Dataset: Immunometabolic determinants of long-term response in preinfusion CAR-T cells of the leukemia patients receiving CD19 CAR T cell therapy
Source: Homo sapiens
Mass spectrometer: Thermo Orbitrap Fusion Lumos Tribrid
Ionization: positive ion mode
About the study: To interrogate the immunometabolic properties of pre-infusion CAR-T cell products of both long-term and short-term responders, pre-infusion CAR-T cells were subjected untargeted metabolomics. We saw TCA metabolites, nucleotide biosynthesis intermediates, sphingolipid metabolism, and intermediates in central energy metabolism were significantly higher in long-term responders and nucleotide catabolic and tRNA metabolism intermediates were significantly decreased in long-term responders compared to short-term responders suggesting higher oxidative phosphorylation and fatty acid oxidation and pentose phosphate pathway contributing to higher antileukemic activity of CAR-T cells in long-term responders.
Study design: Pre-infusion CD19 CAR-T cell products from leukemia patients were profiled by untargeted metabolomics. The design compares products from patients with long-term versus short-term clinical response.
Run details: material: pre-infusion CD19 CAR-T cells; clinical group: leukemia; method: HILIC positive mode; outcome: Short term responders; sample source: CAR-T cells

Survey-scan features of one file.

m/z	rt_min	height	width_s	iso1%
794.5673	1.03	5.7e5	2	-
87.1757	1.03	5.4e5	2	-
752.5572	1.03	5.2e5	2	-
775.6035	1.03	5.2e5	2	-
81.3945	1.03	5.0e5	2	-
788.5423	1.03	4.7e5	2	-
792.5530	1.03	4.5e5	2	-
778.5369	1.03	4.5e5	2	-
742.5375	1.03	4.4e5	2	-
776.5773	1.03	4.4e5	2	-
84.6209	1.03	4.3e5	2	-
717.5620	1.03	4.3e5	2	-
158.9724	1.03	4.2e5	4	-
692.5582	1.03	4.1e5	2	-
720.5520	1.03	3.8e5	2	-
200.9967	1.03	3.7e5	5	-
214.9874	1.03	3.7e5	2	-
87.4014	1.03	3.5e5	2	-
84.2867	1.03	3.4e5	2	-
769.5554	1.03	3.1e5	3	-
664.5277	1.03	3.0e5	2	-
360.3624	1.03	2.8e5	2	-
764.5210	1.03	2.5e5	2	-
772.6197	1.03	2.2e5	2	-
223.1330	1.03	1.9e5	12	-
678.4697	1.04	9.0e5	4	-
690.4704	1.04	5.3e5	4	-
622.4805	1.04	3.6e5	2	-
368.3519	1.05	7.5e5	4	-
676.4540	1.05	5.6e5	2	-
664.4545	1.06	4.9e5	5	-
342.3365	1.06	4.5e5	4	-
432.2804	1.06	2.1e5	5	-
146.1539	1.07	4.1e5	2	-
636.4232	1.08	8.8e5	5	43
178.2823	1.08	8.4e5	11	-
488.3003	1.08	6.8e5	9	-
102.0913	1.08	5.3e5	94	-
100.1119	1.08	4.0e5	4	-
608.3907	1.08	3.4e5	7	-
184.2059	1.09	5.7e5	6	-
689.5590	1.09	4.7e5	8	-
173.1284	1.09	3.0e5	13	-
327.0076	1.09	2.8e5	4	-
200.2009	1.10	8.0e5	8	-
131.1178	1.10	7.4e5	17	-
594.3767	1.10	6.3e5	8	-
101.1072	1.10	4.0e5	7	-
300.2018	1.10	3.0e5	5	-
104.0704	1.10	2.7e5	5	-
165.1384	1.10	2.7e5	11	-
611.1850	1.10	2.5e5	10	-
228.2323	1.11	4.2e5	141	-
330.3366	1.11	3.0e5	7	-
536.1652	1.12	9.9e5	14	-
209.1383	1.12	6.5e5	5	-
676.5468	1.12	6.3e5	7	39
239.1490	1.12	6.0e5	13	-
622.4074	1.12	5.5e5	7	-
397.9627	1.12	4.7e5	9	-
182.1653	1.12	4.6e5	9	-
96.0443	1.12	4.2e5	16	-
177.1386	1.12	3.6e5	11	-
236.1759	1.12	3.3e5	5	-
200.0612	1.12	3.2e5	5	-
154.0444	1.12	3.0e5	8	-
344.2278	1.13	3.0e5	13	-
346.1316	1.14	9.4e5	9	-
202.1182	1.14	3.0e5	8	-
172.1332	1.14	2.6e5	8	-
165.9909	1.15	1.0e6	12	-
139.9878	1.15	9.5e5	20	-
209.0129	1.15	8.8e5	9	-
218.2114	1.15	8.3e5	4	-
181.0260	1.15	7.8e5	8	-
666.4339	1.15	5.4e5	4	-
201.0697	1.15	5.1e5	8	-
141.9833	1.15	4.9e5	8	-
302.3053	1.15	4.8e5	7	-
143.1179	1.15	4.7e5	11	-
109.0760	1.15	4.1e5	6	-
110.0600	1.15	4.0e5	5	-
196.1333	1.15	3.5e5	6	-
243.1340	1.15	3.3e5	6	-
141.0658	1.15	3.1e5	19	-
373.9631	1.15	2.6e5	5	-
155.0815	1.15	2.6e5	14	-
230.2481	1.15	2.5e5	6	-
183.1016	1.15	2.4e5	8	-
72.0443	1.15	2.1e5	7	-
152.0473	1.16	6.5e5	11	-
580.3606	1.16	6.2e5	7	-
178.9862	1.16	5.3e5	7	-
277.1911	1.16	3.6e5	4	-
388.2538	1.16	2.2e5	5	-
290.1599	1.16	2.1e5	90	-
194.9973	1.17	8.6e5	13	-
228.0197	1.17	8.1e5	10	-
400.3420	1.17	6.8e5	5	-
480.3449	1.17	5.5e5	4	-
187.1078	1.17	3.8e5	8	-
152.0706	1.17	3.6e5	13	-
415.1529	1.17	3.0e5	4	-
201.1234	1.17	2.8e5	8	-
194.1173	1.17	2.6e5	6	-
157.0971	1.17	2.6e5	9	-
186.9931	1.17	2.5e5	4	-
92.0369	1.17	2.4e5	8	-
86.0964	1.17	2.4e5	5	-
122.0811	1.17	2.3e5	7	-
208.9986	1.17	2.3e5	8	-
169.9659	1.17	2.0e5	7	-
134.0964	1.17	2.0e5	10	-
83.0491	1.17	1.9e5	34	-
275.2774	1.18	5.3e5	7	-
167.9863	1.18	4.8e5	11	-
211.9929	1.18	4.7e5	11	-
290.1055	1.18	3.5e5	9	-
466.3288	1.18	3.1e5	3	-
282.2793	1.18	2.9e5	6	-
435.1793	1.18	2.7e5	6	-
129.0658	1.18	1.9e5	35	-
141.1022	1.18	1.8e5	8	-
364.1423	1.19	9.0e5	12	-
132.1018	1.19	2.4e5	7	-
538.1630	1.19	2.0e5	8	-
496.3399	1.20	6.2e5	4	-
130.0862	1.20	5.6e5	5	-
145.0972	1.20	4.6e5	4	-
139.0865	1.20	3.9e5	4	-
104.0706	1.20	3.8e5	13	-
98.0600	1.20	3.6e5	22	-
154.0975	1.20	3.5e5	5	-
226.1075	1.20	3.4e5	4	-
123.1168	1.20	2.9e5	12	-
312.1556	1.20	2.6e5	38	-
193.0065	1.20	2.4e5	6	-
90.0913	1.20	2.2e5	7	-
267.1589	1.20	2.2e5	4	-
153.0910	1.20	2.1e5	19	-
329.0051	1.20	1.9e5	5	-
165.0910	1.20	1.7e5	7	-
151.1231	1.20	1.6e5	5	-
242.2117	1.20	1.2e5	12	-
79.0211	1.20	9.5e5	4	-
156.1131	1.20	8.1e5	16	-
202.0870	1.20	6.9e5	3	-
86.0600	1.20	5.6e5	27	-
250.0253	1.20	5.6e5	135	-
111.0916	1.20	5.3e5	17	-
176.0931	1.20	3.6e5	14	-
102.1276	1.20	2.9e5	6	-
137.0960	1.20	2.7e5	36	-
154.0862	1.20	2.6e5	11	-
142.1226	1.20	2.6e5	7	-
152.1071	1.20	2.4e5	8	-
257.1274	1.20	2.3e5	6	-
310.1151	1.20	1.9e5	3	-
158.0925	1.20	1.5e5	12	-
151.9753	1.20	1.4e5	15	-
105.0699	1.20	1.4e5	16	-
243.0196	1.20	1.2e5	4	-
144.1019	1.20	1.2e5	10	-
116.0705	1.21	3.8e5	23	-
265.1629	1.21	3.2e5	108	-
116.1069	1.21	3.2e5	5	-
224.1759	1.21	2.8e5	33	-
224.1282	1.21	1.8e5	8	-
320.1160	1.21	1.4e5	11	-
202.1437	1.21	1.3e5	5	-
137.0708	1.22	1.6e5	5	-
115.0865	1.24	9.8e5	7	-
202.1081	1.24	6.1e5	9	-
126.1106	1.24	1.9e5	5	-
258.2064	1.24	1.8e5	10	-
169.0972	1.24	1.6e5	3	-
162.1277	1.24	1.4e5	7	-
159.1164	1.24	1.2e5	4	-
207.1379	1.24	1.1e5	25	-
278.1749	1.24	1.1e5	6	-
276.1958	1.25	2.3e5	88	-
289.2568	1.25	1.4e5	16	-
164.1069	1.25	1.2e5	40	-
108.0807	1.26	2.8e5	140	-
87.0440	1.26	1.4e5	64	-
115.0946	1.26	1.3e5	12	-
241.1434	1.26	1.2e5	14	-
251.1641	1.26	1.1e5	11	-
186.1489	1.26	1.0e5	16	-
172.0968	1.27	1.1e5	71	-
180.1383	1.27	9.5e4	14	-
136.0756	1.28	1.3e5	86	-
228.1959	1.29	2.3e5	92	-
227.2119	1.29	1.6e5	76	-
251.1853	1.29	1.3e5	24	-
124.0586	1.30	7.8e5	8	-
151.0976	1.30	5.2e5	6	-
136.0869	1.30	5.2e5	7	-
74.0986	1.30	4.3e5	7	-
138.1025	1.30	4.1e5	6	-
149.0822	1.30	4.1e5	9	-
188.0930	1.30	4.0e5	2	-
190.1087	1.30	4.0e5	3	-
165.1134	1.30	3.6e5	6	-
137.0821	1.30	3.4e5	10	-
178.1088	1.30	3.2e5	3	-
161.0821	1.30	3.2e5	9	-
204.1242	1.30	3.1e5	12	-
175.0978	1.30	3.0e5	2	-
229.1197	1.30	2.7e5	6	-
270.1454	1.30	2.7e5	6	-
177.1134	1.30	2.5e5	6	-
153.1135	1.30	2.5e5	7	-
179.0928	1.30	2.4e5	7	-
152.0819	1.30	2.2e5	8	-
181.1085	1.30	2.1e5	7	-
134.0712	1.30	2.1e5	10	-
217.1196	1.30	2.1e5	8	-
167.0926	1.30	2.0e5	2	-
216.1239	1.30	1.9e5	7	-
256.1305	1.30	1.9e5	4	-
184.1082	1.30	1.8e5	7	-
120.0556	1.30	1.8e5	9	-
231.1354	1.30	1.6e5	11	-
200.0929	1.30	1.6e5	8	-
108.0556	1.30	1.5e5	4	-
193.1085	1.30	1.5e5	4	-
84.0444	1.30	1.5e5	28	-
148.0870	1.30	1.4e5	8	-
82.0651	1.30	1.4e5	13	-
121.0761	1.30	1.3e5	13	-
100.0505	1.30	1.3e5	12	-
664.4571	1.30	1.3e5	6	-
206.1398	1.30	1.3e5	4	-
122.0993	1.30	1.2e5	6	-
256.1182	1.30	1.2e5	4	-
360.2018	1.30	1.1e5	6	-
258.1464	1.30	1.0e5	6	-
187.1442	1.30	9.6e4	3	-
135.0665	1.30	9.5e4	6	-
168.1019	1.32	1.1e5	7	-
138.0661	1.33	2.5e5	20	-
122.0713	1.34	9.3e5	6	-
140.0818	1.34	8.9e5	7	-
163.0978	1.34	8.7e5	10	-
112.0869	1.34	5.6e5	5	-
101.0345	1.34	3.5e5	8	-
76.0392	1.34	3.4e5	8	-
96.0555	1.34	1.8e5	8	-
165.0770	1.34	1.8e5	2	-
125.0841	1.34	1.2e5	7	-
106.0651	1.34	9.5e4	9	-
155.1066	1.35	1.3e5	52	-
123.0589	1.35	1.3e5	4	-
180.9816	1.35	9.9e4	6	-
86.0838	1.36	2.4e5	4	-
181.1336	1.36	9.6e4	33	-
156.1019	1.36	9.3e4	11	-
131.0702	1.36	9.2e4	3	-
96.0807	1.37	1.4e5	39	-
188.1282	1.37	1.1e5	8	-
114.0913	1.38	9.8e5	5	-
115.0865	1.38	7.5e5	3	-
212.1281	1.38	1.8e5	110	-
123.0501	1.38	1.3e5	3	-
223.9266	1.38	1.1e5	9	-
133.1011	1.38	1.1e5	50	-
93.0699	1.38	9.0e4	5	-
272.1494	1.38	1.0e5	30	-
227.1755	1.38	9.9e4	16	-
157.1699	1.39	9.2e4	11	-
336.2018	1.40	2.0e5	73	-
182.1540	1.40	1.5e5	36	-
71.0603	1.40	1.1e5	15	-
138.0913	1.41	1.0e6	7	-
99.0916	1.41	4.6e5	128	-
151.0977	1.41	2.4e5	5	-
154.1226	1.41	1.8e5	137	-
96.0681	1.41	1.5e5	9	-
139.1117	1.41	1.4e5	79	-
380.2281	1.41	9.7e4	9	-
207.1591	1.41	9.6e4	15	-
330.1911	1.41	9.1e4	6	-
281.1383	1.41	9.0e4	4	-
115.0865	1.42	7.7e5	3	-
169.1699	1.42	1.2e5	121	-
295.1905	1.42	1.1e5	29	-
650.4387	1.42	1.1e5	12	-
75.0997	1.44	1.0e6	5	-
335.2945	1.44	1.3e5	15	-
188.1282	1.44	1.0e5	45	-
144.0768	1.45	6.4e5	18	-
123.0500	1.45	1.9e5	3	-
246.2429	1.45	1.1e5	23	-
202.0887	1.47	1.0e5	6	-
310.1314	1.47	9.7e4	13	-
394.1539	1.48	1.7e5	36	-
256.1544	1.48	9.6e4	9	-
124.0523	1.50	8.3e5	29	-
226.1803	1.50	7.3e5	109	-
285.1697	1.50	1.0e5	13	-
115.0865	1.51	8.3e5	12	-
123.0602	1.51	3.1e5	16	-
359.1247	1.52	1.1e5	13	-
308.1160	1.52	1.0e5	13	-
137.0820	1.52	1.5e5	9	-
325.2010	1.52	1.2e5	24	-
376.2330	1.52	1.2e5	54	-
134.0712	1.52	1.0e5	5	-
98.9841	1.52	1.0e5	22	-
412.3423	1.52	9.8e4	10	-
154.0975	1.52	9.4e4	9	-
270.2792	1.52	9.1e4	24	-
253.1798	1.52	9.1e4	22	-
244.1908	1.53	4.7e5	109	15
75.0552	1.53	2.1e5	18	-
220.1333	1.53	1.3e5	9	-
198.1852	1.53	1.2e5	42	-
675.5431	1.53	1.2e5	14	-
482.4052	1.53	1.0e5	13	-
251.1642	1.53	9.8e4	11	-
396.3471	1.54	1.9e5	36	-
204.1383	1.54	1.4e5	8	-
239.1280	1.54	1.1e5	20	-
195.1016	1.54	1.1e5	119	-
783.5716	1.54	9.6e4	11	-
126.9719	1.54	9.6e4	8	-
289.0071	1.55	1.9e5	17	-
177.1275	1.55	9.6e4	63	-
123.0620	1.58	1.9e5	9	-
230.1035	1.58	9.9e4	5	-
269.1749	1.58	9.5e4	15	-
114.0913	1.59	7.7e5	3	-
125.1072	1.60	1.0e6	5	-
124.0522	1.60	7.8e5	3	8
123.0502	1.60	2.4e5	5	-
684.2030	1.61	1.1e5	15	-
236.1758	1.61	9.5e4	5	-
123.0594	1.63	4.4e5	13	-
210.0091	1.63	3.5e5	115	-
125.0596	1.63	2.0e5	39	-
302.1964	1.63	1.0e5	26	-
80.0494	1.63	8.1e5	11	-
254.0179	1.63	3.1e5	99	-
123.0618	1.63	2.5e5	5	-
230.1752	1.63	2.1e5	58	-
216.1343	1.63	1.8e5	17	-
81.0698	1.63	1.6e5	91	-
353.3245	1.63	1.4e5	8	-
227.1755	1.63	1.0e5	26	-
184.1697	1.63	1.0e5	15	-
358.2433	1.63	9.8e4	4	-
311.1855	1.63	9.3e4	19	-
115.0865	1.64	8.1e5	4	9
140.0818	1.64	6.2e5	9	-
163.0978	1.64	5.1e5	6	-
101.0346	1.64	2.9e5	3	-
86.0838	1.64	2.1e5	6	-
202.1083	1.65	4.8e5	5	-
178.2846	1.65	1.9e5	22	-
188.0926	1.65	1.5e5	3	-
192.1245	1.65	1.2e5	7	-
150.1025	1.65	1.1e5	5	-
380.2642	1.66	1.2e5	6	-
167.9985	1.66	1.0e5	9	-
288.0390	1.67	2.5e5	7	-
139.0753	1.67	2.0e5	40	-
274.0234	1.67	1.3e5	15	-
220.0015	1.67	1.2e5	14	-
290.0346	1.67	9.2e4	8	-
362.2176	1.67	9.1e4	9	-
198.1125	1.67	9.0e4	72	-
113.1072	1.68	9.4e5	4	-
119.0604	1.68	2.2e5	21	-
90.0549	1.68	1.4e5	10	-
256.1755	1.68	1.1e5	30	-
251.1642	1.68	1.0e5	54	-
161.0960	1.68	9.7e4	33	-
136.1120	1.69	3.4e5	58	-
168.9825	1.69	3.0e5	68	-
91.0542	1.69	2.6e5	147	-
225.1122	1.69	1.1e5	27	-
151.9790	1.69	1.1e5	11	-
202.0888	1.69	1.1e5	15	-
197.1173	1.69	1.0e5	31	-
272.1857	1.69	1.0e5	38	-
199.1076	1.69	1.0e5	67	-
93.0699	1.70	9.2e4	8	-
115.0865	1.72	8.5e5	2	-
156.1019	1.72	9.4e4	28	-
163.0978	1.73	8.9e5	4	-
122.0714	1.73	5.9e5	3	-
112.0869	1.73	3.5e5	4	-
101.0345	1.73	3.3e5	6	-
136.0868	1.73	3.2e5	4	-
85.0396	1.73	3.2e5	2	-
76.0393	1.73	2.8e5	4	-
179.0928	1.73	2.8e5	4	-
161.0822	1.73	2.4e5	3	-
138.1025	1.73	2.3e5	5	-
